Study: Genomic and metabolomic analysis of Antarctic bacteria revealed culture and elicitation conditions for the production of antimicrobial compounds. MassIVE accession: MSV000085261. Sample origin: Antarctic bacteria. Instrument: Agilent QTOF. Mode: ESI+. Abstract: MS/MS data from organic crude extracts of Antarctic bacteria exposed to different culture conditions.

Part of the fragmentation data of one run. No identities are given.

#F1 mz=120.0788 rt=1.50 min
65.0120 / 21
67.0237 / 16
77.0079 / 46
80.0202 / 7
81.0394 / 17
91.0253 / 13
92.0184 / 76
92.8644 / 19
93.0415 / 38
93.9429 / 8
102.9651 / 16
103.0214 / 100
104.0232 / 35
107.0376 / 16

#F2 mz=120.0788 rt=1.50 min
50.9964 / 62
51.9970 / 7
62.9942 / 10
65.0125 / 13
66.0167 / 9
67.0017 / 14
77.0094 / 100
91.0228 / 10
94.0071 / 7
104.0273 / 5
118.0298 / 4

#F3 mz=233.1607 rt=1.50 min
69.0402 / 19
80.9182 / 12
86.0654 / 42
99.0133 / 10
120.0480 / 42
131.0212 / 12
149.0728 / 9
156.9289 / 7
163.0432 / 8
166.0865 / 8
187.0005 / 7
188.1080 / 100
189.1114 / 13
192.0160 / 8
207.0661 / 16
207.9528 / 14
215.0544 / 9
218.0150 / 8

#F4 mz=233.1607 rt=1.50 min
69.0425 / 32
81.0023 / 8
84.0489 / 11
86.0655 / 39
105.0397 / 9
111.0658 / 9
120.0491 / 100
132.0512 / 12
143.0468 / 9
147.0779 / 9
159.0773 / 10
177.0141 / 9
177.1013 / 13
186.1477 / 12
187.0469 / 10
188.1056 / 87
207.0669 / 11
209.0319 / 20

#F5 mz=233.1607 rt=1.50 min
57.0418 / 25
60.9852 / 20
67.0252 / 24
70.0429 / 36
77.0099 / 28
91.0210 / 59
103.0206 / 25
105.0362 / 40
116.0214 / 21
118.0294 / 27
149.0727 / 26
150.0749 / 22
159.0433 / 29
188.0926 / 21
205.0400 / 42
206.0487 / 100
207.0580 / 20
219.0511 / 24

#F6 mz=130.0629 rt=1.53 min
51.0204 / 88
53.0349 / 8
58.0630 / 56
59.0691 / 8
63.0204 / 8
65.0379 / 15
72.9527 / 5
74.0104 / 7
74.9304 / 5
75.0198 / 5
77.0359 / 100
78.0383 / 24
89.0375 / 10
91.0443 / 5
101.0382 / 7
103.0519 / 6
115.0510 / 9
130.0612 / 7

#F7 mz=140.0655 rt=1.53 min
52.9975 / 2
68.9923 / 2
71.0574 / 2
80.9895 / 4
82.0556 / 7
83.0813 / 3
95.0448 / 3
96.0757 / 34
97.0130 / 2
100.0296 / 4
108.9971 / 2
111.0374 / 4
113.0174 / 3
113.0347 / 2
115.0367 / 2
115.0584 / 5
128.0597 / 5
140.0648 / 100

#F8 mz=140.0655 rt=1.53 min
55.0503 / 19
56.9616 / 32
59.0740 / 10
72.9320 / 11
81.0527 / 49
85.0652 / 21
85.9683 / 29
89.0316 / 29
94.0629 / 12
95.0586 / 44
96.0758 / 100
97.0232 / 23
103.0537 / 10
113.0347 / 13
116.0441 / 35
125.0268 / 38
131.0453 / 23
140.0619 / 19

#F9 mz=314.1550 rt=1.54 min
110.0938 / 16
121.0589 / 4
149.1036 / 10
150.0901 / 5
165.0881 / 16
190.1162 / 8
197.1334 / 6
205.1241 / 4
225.0942 / 8
248.1349 / 5
269.0957 / 25
270.0921 / 6
271.1021 / 10
285.0597 / 7
287.1981 / 5
296.1147 / 4
299.2753 / 4
314.1596 / 100

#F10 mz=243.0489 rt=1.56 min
57.0197 / 44
69.0328 / 26
70.0591 / 22
77.0377 / 21
79.0485 / 73
94.0637 / 42
103.0519 / 45
105.0654 / 26
115.0526 / 30
119.0455 / 72
128.0653 / 56
130.0623 / 56
136.0977 / 100
156.0760 / 42
177.0530 / 44
187.0958 / 58
189.0457 / 30
219.0841 / 47

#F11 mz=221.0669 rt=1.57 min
59.0669 / 4
69.0325 / 2
97.0854 / 7
98.0606 / 5
132.0378 / 8
139.0583 / 4
165.1051 / 2
177.1590 / 3
179.0592 / 1
181.0777 / 4
193.0725 / 2
221.0686 / 100

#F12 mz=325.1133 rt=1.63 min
89.0554 / 4
123.0733 / 6
139.0747 / 3
148.0358 / 5
149.0375 / 4
149.0796 / 3
151.0410 / 11
158.0591 / 3
160.0735 / 18
161.0818 / 4
170.1000 / 9
193.0984 / 4
235.1761 / 4
249.1490 / 3
289.1019 / 3
308.2125 / 4
309.1450 / 4
325.1157 / 100

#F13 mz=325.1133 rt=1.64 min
82.0632 / 7
84.0411 / 6
98.0559 / 9
105.0639 / 8
120.0469 / 7
148.0368 / 49
148.0707 / 6
149.0420 / 12
160.0738 / 100
161.0792 / 15
183.1082 / 5
185.0542 / 9
245.1449 / 6
289.0968 / 10
290.0961 / 7
297.1341 / 7
308.1049 / 6
325.1127 / 18

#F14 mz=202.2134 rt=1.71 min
57.0725 / 4
71.0477 / 6
136.0572 / 3
154.0818 / 5
157.9643 / 3
174.0834 / 3
176.1057 / 5
177.1258 / 1
184.1991 / 3
185.1201 / 1
202.2148 / 100

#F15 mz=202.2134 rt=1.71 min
55.0512 / 34
57.0696 / 46
71.0832 / 26
77.0411 / 27
91.0499 / 100
94.0673 / 22
94.9574 / 6
103.0480 / 26
119.0571 / 45
127.0488 / 12
131.0625 / 11
146.0721 / 5
146.0971 / 11
159.0651 / 18
175.0856 / 34
176.0648 / 30
177.0522 / 16

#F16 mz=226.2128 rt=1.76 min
57.0674 / 5
86.0582 / 1
106.9839 / 1
145.0332 / 2
147.1152 / 7
158.1032 / 4
159.0352 / 1
159.0847 / 3
160.0703 / 4
172.1132 / 1
174.0487 / 2
180.8643 / 4
184.0676 / 1
197.0196 / 1
200.0695 / 3
210.0879 / 3
213.0735 / 6
226.2138 / 100

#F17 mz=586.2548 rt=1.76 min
140.0630 / 26
240.0644 / 33
245.0922 / 36
253.1104 / 30
257.0591 / 28
378.2495 / 21
404.2289 / 24
407.2033 / 20
411.2329 / 20
423.1890 / 20
459.1924 / 62
527.3143 / 23
529.3259 / 22
558.2745 / 30
570.1649 / 24
570.2583 / 35
570.2823 / 21
586.2517 / 100

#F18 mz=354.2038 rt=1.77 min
97.0646 / 4
110.0710 / 3
123.1152 / 5
178.0665 / 7
196.1284 / 3
201.1230 / 3
209.0903 / 5
210.1767 / 5
212.1261 / 3
253.1989 / 5
264.0945 / 3
308.2038 / 4
319.2526 / 4
324.1138 / 4
336.1972 / 16
337.1936 / 4
340.1043 / 3
354.2069 / 100

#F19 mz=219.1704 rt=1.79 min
91.0560 / 46
93.0699 / 34
99.0501 / 11
99.0764 / 44
117.0677 / 72
120.9727 / 77
135.0512 / 100
145.0809 / 78
147.1106 / 53
148.1086 / 16
158.0686 / 25
173.0993 / 26
191.1147 / 39
201.0778 / 60
203.0792 / 12
203.1377 / 40
207.0278 / 67
208.1214 / 9

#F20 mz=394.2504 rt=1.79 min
57.0309 / 10
58.0403 / 9
136.0838 / 9
157.1185 / 29
224.1622 / 19
270.1011 / 15
303.1034 / 11
323.9945 / 12
351.1147 / 12
361.1236 / 10
361.2040 / 9
364.1672 / 11
376.1676 / 10
378.1294 / 20
379.2000 / 9
379.2688 / 32
381.2023 / 12
394.2562 / 100

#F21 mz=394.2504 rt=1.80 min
57.0306 / 100
81.0716 / 27
96.0458 / 29
99.0783 / 30
104.0673 / 30
119.0808 / 35
157.1178 / 25
176.1360 / 24
202.0797 / 51
225.1158 / 27
237.1069 / 26
271.2193 / 24
310.1110 / 47
351.0857 / 30
365.1437 / 26
377.2010 / 28
378.1655 / 41
394.2477 / 77

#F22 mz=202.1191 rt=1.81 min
53.0356 / 32
58.0619 / 37
65.0360 / 54
69.0322 / 36
76.0264 / 32
77.0394 / 43
91.0540 / 100
92.0454 / 43
95.0691 / 35
104.0464 / 40
118.0618 / 46
119.0807 / 34
129.0397 / 27
129.0691 / 54
130.0633 / 46
140.0470 / 28
144.0820 / 29
188.0840 / 44

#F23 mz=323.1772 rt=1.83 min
121.0303 / 9
125.0926 / 9
137.1003 / 8
138.0995 / 5
143.1046 / 4
155.1057 / 12
171.1027 / 16
211.0814 / 10
239.1255 / 13
242.2244 / 9
253.1339 / 5
261.0903 / 15
280.0085 / 2
287.0772 / 6
291.1810 / 3
306.1671 / 3
309.1313 / 3
323.1801 / 100

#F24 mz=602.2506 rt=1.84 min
131.1268 / 9
274.0460 / 1
305.1529 / 13
388.1125 / 2
439.1806 / 3
441.2112 / 10
471.1611 / 4
493.1794 / 13
494.1770 / 2
495.1879 / 12
602.2537 / 100

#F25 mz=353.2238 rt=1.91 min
62.9830 / 3
73.0433 / 3
143.0846 / 5
155.0295 / 2
169.0519 / 2
195.1021 / 6
198.0606 / 3
200.9801 / 2
203.2071 / 3
205.1491 / 5
210.1222 / 5
223.9444 / 2
229.1576 / 2
241.1363 / 3
319.1968 / 4
335.1674 / 3
335.2136 / 15
353.2262 / 100

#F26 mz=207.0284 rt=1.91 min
73.0430 / 1
84.0747 / 3
95.0456 / 2
95.0851 / 3
121.0975 / 1
132.0836 / 2
146.0555 / 3
149.0882 / 3
161.1260 / 1
162.0642 / 4
171.1135 / 1
191.0007 / 5
191.1098 / 4
192.0186 / 1
192.1006 / 1
207.0288 / 100

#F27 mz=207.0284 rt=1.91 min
65.0367 / 41
67.0512 / 46
73.0075 / 44
73.0440 / 74
82.0612 / 39
91.0501 / 37
118.9947 / 44
121.0087 / 26
133.0138 / 89
147.0580 / 27
151.0865 / 34
160.0716 / 41
160.9513 / 26
162.9646 / 100
164.9833 / 29
176.9834 / 31
190.9973 / 84
191.9989 / 29

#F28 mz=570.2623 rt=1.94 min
154.0855 / 5
230.2406 / 4
271.0788 / 4
302.0991 / 5
310.1005 / 3
414.0018 / 3
443.2106 / 1
493.1637 / 3
499.1823 / 1
514.2961 / 4
542.2690 / 2
570.2692 / 100

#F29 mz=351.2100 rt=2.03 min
178.0204 / 100
189.0270 / 73
191.0292 / 44
222.0451 / 34
263.1008 / 4

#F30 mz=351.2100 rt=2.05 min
158.9595 / 1
191.1113 / 2
333.2104 / 1
334.2377 / 1
351.2135 / 100

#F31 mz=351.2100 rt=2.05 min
156.0958 / 5
195.0798 / 3
195.9744 / 4
205.1162 / 2
222.1050 / 3
223.1159 / 10
224.1326 / 1
253.1415 / 6
254.1527 / 3
268.1942 / 1
334.2377 / 4
335.2126 / 11
349.1501 / 1
351.2137 / 100

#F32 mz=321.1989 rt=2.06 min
96.0883 / 4
110.9882 / 1
156.1343 / 7
267.1194 / 2
275.0905 / 6
319.3387 / 1
321.2025 / 100

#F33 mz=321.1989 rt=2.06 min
91.0546 / 100
145.0992 / 81
147.0405 / 53
150.0425 / 39
161.0883 / 22
167.0672 / 25
186.1010 / 42
188.1454 / 57
195.0614 / 32
226.1314 / 44
252.1337 / 35
265.0905 / 49
267.1703 / 22
273.0915 / 26
282.2417 / 24
287.0620 / 50
303.2262 / 41
305.1376 / 47

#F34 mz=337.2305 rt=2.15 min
320.2898 / 2
337.2318 / 100

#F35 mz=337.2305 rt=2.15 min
73.0609 / 7
97.1026 / 15
131.0826 / 16
172.0642 / 5
190.0457 / 7
200.0753 / 8
228.1407 / 19
230.1711 / 12
266.0233 / 6
320.1104 / 1
337.2300 / 100

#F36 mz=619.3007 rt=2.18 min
69.0318 / 2
70.0356 / 1
169.0789 / 1
186.0494 / 1
188.1183 / 1
212.0979 / 1
260.1165 / 2
265.0945 / 1
309.0819 / 1
319.2041 / 2
343.0213 / 2
485.2401 / 2
499.3555 / 1
538.1446 / 1
601.2734 / 1
601.3157 / 1
603.2845 / 1
619.3097 / 100

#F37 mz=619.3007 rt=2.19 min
69.0335 / 9
97.1039 / 3
109.0597 / 4
151.0354 / 5
243.1317 / 3
287.1430 / 4
294.1472 / 2
309.0792 / 4
310.0826 / 2
323.2500 / 2
344.1219 / 3
450.1388 / 3
455.3245 / 2
499.3566 / 16
500.3733 / 4
539.3415 / 6
540.3474 / 5
619.3057 / 100

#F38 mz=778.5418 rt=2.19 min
71.0836 / 7
85.1022 / 16
87.0417 / 9
89.0611 / 31
133.0862 / 25
171.1766 / 8
215.1956 / 19
221.1353 / 24
265.1627 / 15
307.2690 / 10
397.2367 / 8
441.2688 / 5
677.3536 / 5
699.4842 / 5
761.5248 / 33
762.5054 / 6
763.5198 / 7
778.5482 / 100

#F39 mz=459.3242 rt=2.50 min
207.0274 / 17
459.3269 / 100

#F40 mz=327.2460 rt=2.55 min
106.1054 / 34
148.1337 / 100

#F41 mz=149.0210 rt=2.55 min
55.0350 / 21
65.0572 / 14
81.0542 / 10
89.0781 / 42
93.0512 / 86
93.0910 / 7
95.0694 / 9
95.1067 / 7
121.0489 / 100
122.0581 / 16
131.0671 / 12
134.0797 / 9

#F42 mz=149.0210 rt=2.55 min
53.0539 / 9
65.0574 / 100
67.0721 / 9
81.0512 / 6
93.0535 / 44
121.0487 / 54
133.0313 / 7

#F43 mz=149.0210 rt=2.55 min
53.0177 / 8
65.0567 / 100
66.0597 / 18
75.0425 / 4
93.0551 / 8

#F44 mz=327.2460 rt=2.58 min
89.0589 / 3
147.0996 / 1
229.0232 / 2
273.0811 / 2
310.0932 / 2
310.2731 / 4
310.3065 / 28
311.3081 / 3
327.2481 / 100

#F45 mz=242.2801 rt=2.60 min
57.0691 / 4
71.0858 / 16
83.0852 / 6
85.0976 / 5
86.1021 / 4
242.2837 / 100

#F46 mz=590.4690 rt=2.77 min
140.0672 / 27
230.0800 / 18
284.2903 / 10
297.1376 / 11
344.2521 / 12
411.3034 / 16
441.2855 / 16
472.4062 / 43
473.3849 / 33
474.3927 / 25
474.4127 / 20
478.3664 / 12
491.4115 / 100
492.3998 / 37
554.4380 / 13
572.4670 / 77
573.4604 / 44
574.4960 / 11

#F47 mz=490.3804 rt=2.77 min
135.0804 / 16
167.0645 / 6
236.1032 / 16
283.1209 / 12
291.1183 / 6
365.1803 / 3
401.0120 / 2
401.9758 / 4
458.2769 / 5
490.3831 / 100

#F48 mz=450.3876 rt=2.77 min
109.0251 / 46
109.0973 / 65
177.1095 / 100
228.0961 / 29
270.2019 / 63
280.2414 / 74
284.2914 / 62
298.2348 / 30
328.2716 / 14
372.2113 / 95
381.3054 / 29
392.2195 / 23
392.3083 / 33
395.3275 / 23
433.2906 / 59
435.3696 / 87

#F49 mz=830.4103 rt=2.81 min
97.0655 / 1
538.1625 / 1
556.1876 / 1
594.2456 / 1
612.2540 / 2
613.2445 / 1
714.3771 / 1
740.3357 / 1
814.3754 / 1
827.2034 / 1
830.4184 / 100

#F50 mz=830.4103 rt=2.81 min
57.0708 / 4
86.0995 / 5
149.0938 / 14
184.0730 / 6
205.1578 / 15
219.1759 / 12
276.0851 / 10
319.0890 / 6
362.0965 / 6
503.2889 / 6
538.1693 / 5
594.2393 / 17
595.2430 / 9
612.2505 / 100
613.2514 / 45
614.2531 / 12
777.3402 / 6
830.4179 / 68

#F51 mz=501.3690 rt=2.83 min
143.0720 / 2
242.1155 / 3
298.1738 / 3
332.2574 / 3
335.2323 / 3
341.2609 / 1
360.2003 / 2
421.2952 / 3
442.3158 / 2
452.2169 / 1
472.3555 / 1
501.3729 / 100

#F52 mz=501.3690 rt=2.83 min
99.0449 / 3
125.1312 / 4
148.0358 / 6
205.0687 / 3
214.0757 / 4
217.1018 / 7
333.2487 / 4
342.2389 / 5
350.2955 / 5
367.2803 / 4
407.2355 / 3
411.2626 / 3
460.3118 / 4
469.2795 / 3
484.2894 / 3
486.3685 / 4
498.7773 / 3
501.3728 / 100

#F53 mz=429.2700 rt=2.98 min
73.0495 / 5
147.0619 / 11
175.0858 / 4
289.1193 / 59
290.1238 / 11
303.1282 / 14
304.1429 / 14
334.1418 / 5
367.1797 / 6
429.2738 / 100

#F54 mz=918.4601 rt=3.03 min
205.1604 / 2
707.6982 / 1
720.2108 / 1
772.8633 / 1
774.7632 / 1
816.4000 / 1
839.0715 / 2
852.7282 / 1
862.4081 / 5
913.4459 / 1
915.4439 / 1
918.4724 / 100

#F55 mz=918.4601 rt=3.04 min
78.0203 / 2
231.0604 / 2
235.7838 / 2
264.1219 / 2
632.4300 / 2
699.7905 / 1
713.6743 / 2
735.4975 / 2
806.3636 / 2
817.4092 / 3
853.7389 / 2
860.8151 / 2
862.4044 / 13
863.4031 / 2
863.4236 / 3
890.4768 / 1
902.1427 / 1
918.4711 / 100

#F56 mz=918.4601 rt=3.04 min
188.1054 / 5
232.0611 / 4
482.1996 / 4
526.1775 / 7
555.1964 / 6
594.2487 / 5
612.2421 / 6
624.2454 / 4
634.3188 / 4
702.3062 / 4
847.3551 / 5
862.4102 / 100
863.4080 / 94
864.4106 / 36
865.3962 / 11
918.4681 / 28

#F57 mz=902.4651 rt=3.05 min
64.0035 / 1
99.0828 / 1
413.1653 / 2
617.8356 / 1
621.3214 / 1
790.3477 / 2
791.3334 / 1
838.4744 / 2
845.3932 / 1
846.4034 / 4
846.4482 / 1
846.9020 / 1
847.3851 / 1
870.4209 / 1
896.9371 / 1
902.4741 / 100

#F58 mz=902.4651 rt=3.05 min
59.0618 / 2
126.8861 / 4
166.0256 / 1
572.1741 / 8
580.2490 / 2
603.1161 / 1
665.2746 / 1
684.3347 / 1
746.3173 / 1
747.6089 / 1
790.3525 / 3
791.3522 / 1
824.4866 / 1
846.4133 / 8
847.4112 / 6
847.4356 / 3
848.4119 / 3
902.4722 / 100

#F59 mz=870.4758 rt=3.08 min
183.8725 / 1
349.2522 / 3
384.1988 / 2
573.4782 / 3
652.3191 / 4
806.4108 / 2
853.7261 / 2
865.6595 / 1
870.4853 / 100

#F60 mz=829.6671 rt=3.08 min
498.2083 / 2
511.5776 / 1
555.4222 / 1
588.5579 / 1
613.4507 / 3
742.9653 / 1
826.5563 / 2
829.6757 / 100

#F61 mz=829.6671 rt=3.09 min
97.0667 / 2
117.0883 / 3
219.1702 / 2
273.8004 / 4
379.1707 / 2
542.2672 / 3
550.3405 / 2
551.7206 / 4
555.4059 / 1
592.2709 / 2
618.3257 / 3
648.3285 / 7
648.5891 / 4
671.9548 / 6
704.3925 / 3
771.5420 / 2
774.0298 / 2
829.6756 / 100

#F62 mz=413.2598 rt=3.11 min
107.0516 / 11
396.3466 / 2
413.2655 / 100

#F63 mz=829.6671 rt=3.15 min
137.1297 / 100
177.0398 / 54
341.2739 / 35
481.3490 / 62
611.3142 / 46
730.7820 / 64
786.4872 / 40
800.5901 / 52
812.9096 / 69
816.2053 / 38
825.4155 / 41
827.0747 / 41

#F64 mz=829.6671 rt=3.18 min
377.1789 / 1
755.4305 / 2
760.3594 / 1
773.6511 / 1
774.4110 / 1
825.5437 / 1
827.4145 / 1
829.6776 / 100

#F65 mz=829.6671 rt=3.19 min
102.1254 / 4
115.0734 / 1
157.1205 / 2
161.1150 / 3
281.0468 / 2
295.1028 / 2
355.0664 / 2
511.4280 / 2
555.3903 / 1
632.3330 / 1
637.5148 / 2
641.0396 / 1
657.4376 / 1
713.4603 / 1
758.5789 / 3
759.6636 / 1
826.0206 / 1
829.6777 / 100

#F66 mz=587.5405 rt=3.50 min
59.0605 / 2
117.0921 / 1
173.1148 / 1
198.1340 / 2
250.1690 / 2
291.2239 / 1
378.3178 / 1
404.3492 / 1
545.0753 / 1
587.5473 / 100

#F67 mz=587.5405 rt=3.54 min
59.0635 / 2
137.0620 / 1
200.1958 / 1
243.2244 / 1
250.1778 / 8
260.1969 / 3
297.1592 / 1
377.3110 / 1
421.1726 / 1
475.3110 / 2
531.3226 / 2
531.3746 / 2
546.3816 / 1
573.5197 / 1
584.9121 / 1
587.5452 / 100

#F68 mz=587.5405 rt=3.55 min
79.0585 / 9
81.0701 / 7
137.0984 / 5
199.1386 / 6
225.1588 / 5
256.2655 / 7
284.2842 / 5
286.1603 / 4
305.2035 / 4
305.2900 / 6
308.2888 / 7
325.2690 / 5
363.1922 / 5
419.2456 / 12
422.1815 / 5
475.3072 / 7
476.3171 / 6
587.5455 / 100

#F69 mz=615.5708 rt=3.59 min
89.0585 / 1
195.0945 / 1
226.9471 / 1
243.0756 / 1
265.9706 / 1
277.2257 / 2
331.1858 / 3
359.0447 / 1
376.2572 / 1
533.5066 / 1
573.4707 / 1
590.4117 / 2
613.5879 / 1
615.5775 / 100

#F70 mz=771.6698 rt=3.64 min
57.0323 / 5
141.0972 / 1
163.0739 / 1
216.1611 / 2
229.1453 / 5
269.7093 / 3
324.1891 / 2
339.1780 / 2
345.6696 / 1
352.4008 / 2
353.8238 / 2
437.2841 / 3
517.4222 / 3
561.4548 / 4
589.4622 / 3
650.4323 / 3
757.5875 / 1
771.6797 / 100

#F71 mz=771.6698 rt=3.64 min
57.0686 / 3
127.0833 / 3
153.0852 / 3
175.1383 / 3
215.1252 / 8
267.2615 / 4
313.3436 / 3
333.1849 / 4
401.1256 / 2
421.0555 / 5
458.3161 / 2
467.3280 / 2
503.3631 / 2
549.2140 / 2
607.0959 / 3
636.4152 / 2
672.5135 / 2
771.6780 / 100

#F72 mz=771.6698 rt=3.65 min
57.0732 / 4
73.0257 / 4
87.0411 / 9
95.0896 / 6
99.0811 / 5
123.0446 / 5
131.0635 / 5
319.2338 / 8
343.9879 / 4
355.0288 / 5
363.2431 / 4
421.2366 / 4
431.1710 / 5
432.2854 / 4
477.6773 / 4
641.4973 / 4
711.4510 / 4
771.6800 / 100

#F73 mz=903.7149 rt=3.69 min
87.0414 / 8
223.0939 / 4
364.7838 / 4
461.3574 / 6
462.3705 / 4
607.4130 / 5
716.5854 / 24
717.5934 / 8
718.6043 / 3
745.5841 / 9
761.5889 / 9
761.6277 / 7
762.5821 / 3
790.5822 / 3
804.2722 / 6
857.7098 / 10
858.7408 / 3
903.7227 / 100

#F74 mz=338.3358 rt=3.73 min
83.0840 / 12
100.0739 / 12
107.0885 / 2
111.1141 / 10
125.1296 / 5
141.1322 / 2
156.1464 / 5
163.0032 / 8
177.1655 / 8
184.1679 / 5
198.1812 / 10
212.2093 / 10
282.2860 / 6
303.3062 / 17
321.3202 / 8
322.3366 / 4
338.3390 / 100
